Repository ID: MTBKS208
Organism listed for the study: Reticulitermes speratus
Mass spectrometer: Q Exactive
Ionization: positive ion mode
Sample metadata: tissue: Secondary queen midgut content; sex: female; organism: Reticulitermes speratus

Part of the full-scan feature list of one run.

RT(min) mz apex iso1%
35.08 696.6512 1.2e5 58
35.08 728.6043 1.0e5 -
35.08 562.5196 8.3e4 -
35.08 660.5419 5.2e4 -
35.12 490.4259 9.6e4 -
35.12 695.5462 8.7e4 -
35.12 711.5200 6.3e4 -
35.12 532.5092 5.2e4 -
35.12 666.6406 4.8e4 -
35.12 702.5393 4.7e4 -
35.16 342.9625 3.3e4 -
35.16 241.1224 2.5e4 -
35.19 811.6014 1.2e5 -
35.19 639.4961 6.1e4 -
35.19 540.5357 5.3e4 -
35.19 577.5193 5.2e4 -
35.19 794.4511 3.9e4 -
35.19 222.1701 2.2e4 -
35.19 294.8671 2.1e4 -
35.22 661.4384 1.2e5 38
35.22 762.5023 1.2e5 49
35.22 802.4907 1.0e5 37
35.22 618.5671 6.8e4 -
35.22 304.2660 5.7e4 -
35.22 824.4743 5.6e4 -
35.22 817.4592 4.4e4 76
35.22 840.4474 3.9e4 -
35.22 287.0891 2.6e4 -
35.22 258.8993 2.4e4 -
35.22 658.5092 2.4e4 -
35.26 623.5228 8.0e4 -
35.26 269.0631 2.9e4 -
35.26 378.9777 2.4e4 -
35.26 231.9710 2.4e4 -
35.30 228.9785 3.2e4 -
35.30 441.2982 2.6e4 -
35.30 251.0004 2.2e4 -
35.33 591.4382 1.0e5 -
35.33 733.6217 9.1e4 -
35.33 812.5499 7.5e4 -
35.33 691.5129 5.2e4 -
35.33 252.8823 3.7e4 -
35.33 230.1237 2.8e4 -
35.33 310.9775 2.4e4 -
35.37 791.5632 1.2e5 40
35.37 570.5097 1.0e5 -
35.37 327.9042 2.9e4 -
35.37 366.8659 2.9e4 -
35.40 590.4711 6.9e4 -
35.40 438.3791 3.4e4 -
35.40 385.2201 3.2e4 -
35.44 758.5696 7.5e4 -
35.44 304.3056 2.9e4 -
35.44 318.1534 2.8e4 -
35.44 274.9750 2.6e4 -
35.44 369.1251 2.2e4 -
35.47 1342.9276 1.2e5 -
35.47 607.3908 1.1e5 -
35.47 604.4918 1.1e5 -
35.47 533.3412 1.0e5 -
35.47 882.4349 9.7e4 -
35.47 603.5122 9.6e4 -
35.47 391.7539 8.1e4 -
35.47 918.4770 6.3e4 -
35.47 893.5001 6.2e4 -
35.47 860.5259 5.9e4 -
35.47 433.2143 5.7e4 -
35.47 409.2034 5.3e4 -
35.47 832.5313 4.7e4 -
35.47 226.1802 4.1e4 -
35.47 681.2544 4.0e4 -
35.47 239.1277 3.2e4 -
35.47 307.2559 3.1e4 -
35.47 404.1878 3.0e4 -
35.47 241.2161 2.9e4 -
35.47 222.1126 2.5e4 -
35.51 758.6253 1.3e5 -
35.51 423.2751 1.0e5 55
35.51 355.1055 8.7e4 -
35.51 903.5282 7.5e4 -
35.51 818.4781 6.2e4 -
35.51 458.1618 6.0e4 -
35.51 335.2220 6.0e4 -
35.51 864.5024 5.7e4 -
35.51 777.5405 5.4e4 -
35.51 499.2049 5.3e4 -
35.51 276.2168 5.3e4 -
35.51 833.5562 5.0e4 -
35.51 295.1493 4.3e4 -
35.51 571.2803 4.3e4 -
35.51 411.2513 3.5e4 -
35.51 281.2473 3.0e4 -
35.51 303.2166 2.7e4 -
35.51 251.1641 2.6e4 -
35.51 237.1486 2.6e4 -
35.51 255.2318 2.3e4 -
35.54 925.5127 1.2e5 58
35.54 541.2690 1.2e5 -
35.54 679.3356 9.4e4 -
35.54 614.4840 7.7e4 -
35.54 872.4805 7.3e4 -
35.54 618.5665 6.4e4 -
35.54 539.1645 6.4e4 -
35.54 858.5264 6.3e4 -
35.54 304.2654 5.8e4 -
35.54 865.4644 5.8e4 -
35.54 934.4507 5.6e4 -
35.54 912.4603 5.6e4 -
35.54 856.5059 4.7e4 -
35.54 917.5775 4.1e4 -
35.54 304.1885 2.8e4 -
35.57 817.3996 7.5e4 -
35.57 436.3423 7.4e4 -
35.57 941.4833 6.7e4 -
35.57 839.6443 6.6e4 -
35.57 706.5391 6.2e4 -
35.57 762.5980 4.8e4 -
35.57 494.2499 4.7e4 -
35.57 562.5175 3.4e4 -
35.57 639.4973 3.3e4 -
35.65 552.5351 1.2e5 46
35.65 641.4223 7.2e4 -
35.65 613.4804 6.7e4 -
35.65 574.5173 5.2e4 -
35.65 590.4922 5.0e4 47
35.65 625.4477 3.9e4 -
35.65 465.3343 2.9e4 -
35.65 534.5251 2.9e4 -
35.68 604.5285 1.2e5 36
35.68 564.5351 8.6e4 34
35.68 734.5940 5.2e4 -
35.68 872.5425 4.1e4 -
35.68 230.1237 2.6e4 -
35.68 229.1434 2.1e4 -
35.72 575.4651 2.5e4 -
35.72 331.9737 2.4e4 -
35.75 567.4179 1.0e5 40
35.75 529.4613 8.5e4 -
35.75 851.6014 6.8e4 57
35.75 546.4884 5.9e4 55
35.75 868.6280 5.7e4 -
35.75 551.4440 5.1e4 -
35.75 848.2733 4.6e4 -
35.75 752.5593 3.8e4 -
35.78 679.4706 8.1e4 -
35.78 779.6042 8.0e4 62
35.78 687.5821 4.7e4 59
35.78 659.5448 4.6e4 -
35.78 795.5774 4.1e4 -
35.78 797.5865 3.4e4 -
35.78 873.5844 3.2e4 -
35.78 726.5478 2.7e4 -
35.78 676.5829 2.7e4 -
35.81 838.6414 1.1e5 -
35.81 546.5244 8.9e4 47
35.81 752.6033 3.4e4 -
35.81 323.9570 2.6e4 -
35.81 792.4913 2.3e4 -
35.81 441.8884 2.3e4 -
35.85 754.5363 8.9e4 45
35.85 560.4712 6.9e4 -
35.85 587.4663 2.7e4 -
35.85 980.8262 2.3e4 -
35.88 596.5252 1.0e5 48
35.88 770.5693 6.0e4 63
35.88 770.5108 5.9e4 56
35.88 856.6509 2.7e4 -
35.88 735.5971 2.4e4 -
35.88 857.6543 2.4e4 -
35.88 870.6674 2.2e4 -
35.88 254.2115 2.1e4 -
35.91 617.4547 8.1e4 39
35.91 582.5095 4.8e4 -
35.91 675.5773 4.7e4 -
35.91 601.4817 3.7e4 -
35.91 728.5587 2.7e4 -
35.91 388.8572 2.5e4 -
35.91 239.1641 2.5e4 -
35.91 714.5431 2.4e4 -
35.91 386.2534 2.2e4 -
35.91 714.5892 2.2e4 -
35.95 691.5127 4.8e4 50
35.95 359.9936 3.4e4 -
35.95 323.9316 2.3e4 -
35.95 408.0510 2.2e4 -
35.98 746.6061 1.2e5 54
35.98 800.6181 1.1e5 53
35.98 729.5625 2.8e4 -
35.98 361.9128 2.4e4 -
35.98 293.8840 2.4e4 -
35.98 304.3066 2.3e4 -
35.98 821.5544 2.2e4 -
36.02 604.5279 1.3e5 39
36.02 620.5018 1.2e5 34
36.02 658.5411 1.1e5 42
36.02 281.0999 2.6e4 -
36.02 663.4959 2.6e4 -
36.02 298.0633 2.4e4 -
36.02 844.6508 2.2e4 -
36.02 449.3604 2.1e4 -
